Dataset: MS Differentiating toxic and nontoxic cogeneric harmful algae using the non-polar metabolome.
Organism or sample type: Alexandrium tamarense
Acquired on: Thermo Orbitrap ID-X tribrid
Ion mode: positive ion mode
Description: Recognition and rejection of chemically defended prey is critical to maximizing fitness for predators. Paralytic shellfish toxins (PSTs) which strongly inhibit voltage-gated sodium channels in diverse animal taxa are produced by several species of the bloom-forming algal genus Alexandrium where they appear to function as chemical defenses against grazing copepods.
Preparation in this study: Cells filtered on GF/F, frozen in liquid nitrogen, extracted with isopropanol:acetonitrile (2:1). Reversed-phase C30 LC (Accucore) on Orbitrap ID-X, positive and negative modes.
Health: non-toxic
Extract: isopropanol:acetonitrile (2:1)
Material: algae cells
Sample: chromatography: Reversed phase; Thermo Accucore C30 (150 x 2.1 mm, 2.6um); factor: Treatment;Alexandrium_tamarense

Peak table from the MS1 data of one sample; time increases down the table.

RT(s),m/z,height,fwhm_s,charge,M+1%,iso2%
211,624.462,4.3e5,6,1,57,-
212,792.562,3.0e6,4,1,44,14
212,1210.813,6.2e5,4,1,91,50
212,812.604,7.8e5,6,-,-,-
212,622.504,6.5e5,4,-,-,-
212,851.599,4.8e5,5,-,-,-
212,1590.023,3.8e5,5,-,-,-
213,686.557,4.1e5,4,-,-,-
213,858.573,8.4e5,4,1,74,-
213,930.615,8.2e5,5,1,55,-
214,842.577,1.9e6,5,1,68,-
214,819.634,8.4e5,5,-,-,-
214,802.620,5.6e5,3,-,-,-
215,770.593,1.3e6,5,1,42,-
215,736.594,7.3e5,4,-,-,-
215,807.574,1.8e6,3,1,32,-
215,808.049,1.2e6,4,-,-,-
215,822.285,6.6e5,4,-,-,-
215,813.609,6.0e5,6,-,-,-
215,423.431,4.1e5,10,-,-,-
216,173.448,2.1e6,4,-,-,-
216,821.270,1.1e6,4,-,-,-
216,1675.240,9.9e5,3,1,93,-
216,809.038,7.0e5,3,-,-,-
216,203.780,5.5e5,4,-,-,-
216,1850.909,5.2e5,7,-,-,-
216,173.449,1.1e6,6,-,-,-
216,877.615,6.3e5,5,-,-,-
216,203.781,4.1e5,3,-,-,-
217,626.478,3.3e6,4,-,-,-
217,883.533,1.1e6,3,-,-,-
217,750.528,5.8e5,5,-,-,-
217,928.591,5.2e5,3,-,-,-
217,619.512,4.2e5,3,-,-,-
217,907.558,1.2e6,5,1,55,-
217,563.467,9.9e5,3,-,-,-
217,352.357,5.6e5,3,-,-,-
217,518.478,3.9e5,3,-,-,-
218,1477.079,9.9e5,2,-,-,-
218,1277.902,9.1e5,2,-,-,-
218,905.515,8.0e5,4,-,-,-
218,1472.014,6.9e5,3,1,65,-
218,1635.092,4.2e5,2,1,101,-
218,770.578,2.8e6,4,1,41,-
218,1495.084,1.7e6,3,1,97,56
218,650.557,5.1e5,2,-,-,-
218,1500.066,5.1e5,3,-,-,-
219,553.390,3.8e6,4,1,33,-
219,868.597,3.2e6,7,-,-,-
219,907.607,1.2e6,3,1,53,-
219,940.514,9.2e5,3,-,-,-
219,939.512,8.6e5,4,-,-,-
219,575.445,8.0e5,4,1,36,-
219,1083.790,6.4e5,3,1,64,-
219,952.616,5.7e5,3,-,-,-
219,604.497,5.0e5,3,-,-,-
220,774.549,2.2e6,5,1,44,-
220,851.599,1.6e6,4,1,50,18
220,698.499,1.6e6,4,1,53,-
220,795.573,1.5e6,4,1,51,-
220,726.531,1.4e6,3,1,48,11
220,768.577,9.5e5,4,1,48,-
220,889.576,7.4e5,6,1,57,-
220,1036.618,4.9e5,4,1,45,-
220,782.593,4.6e5,4,1,48,-
220,604.461,4.1e5,3,-,-,-
220,652.494,3.2e6,4,1,40,12
220,966.682,1.7e6,4,1,84,29
220,936.587,5.5e5,3,-,-,-
220,892.593,4.8e5,3,1,50,-
221,786.624,7.9e5,4,1,50,-
221,680.525,6.0e5,4,1,55,-
221,940.687,1.1e6,8,1,68,22
221,849.583,7.6e5,7,1,51,-
221,657.449,6.5e5,4,1,40,-
222,692.567,7.6e5,4,1,35,14
222,411.431,4.5e5,4,1,28,-
222,800.604,3.1e6,3,1,48,-
222,865.638,6.5e5,4,1,58,22
222,416.373,4.6e5,9,1,41,-
222,836.555,4.5e5,4,1,48,-
223,681.449,1.9e6,4,1,46,13
223,704.525,1.8e6,4,1,53,11
223,436.342,1.1e6,8,1,33,-
223,640.588,8.9e5,4,1,42,-
223,413.266,5.3e5,7,-,-,-
223,865.615,4.8e5,4,1,44,17
223,478.389,6.9e5,8,-,-,-
223,688.491,4.1e5,4,1,37,-
224,858.645,2.1e6,11,-,-,-
224,1149.654,1.6e6,4,1,64,27
224,924.692,1.5e6,7,1,60,20
224,860.652,3.9e5,9,-,-,-
225,798.589,3.2e6,7,1,55,-
225,766.547,1.7e6,4,1,47,11
225,391.284,1.4e6,12,1,29,-
225,821.588,1.2e6,6,-,-,-
225,771.502,1.2e6,4,1,42,12
225,812.544,6.2e5,5,1,46,-
226,838.619,2.6e6,4,1,63,14
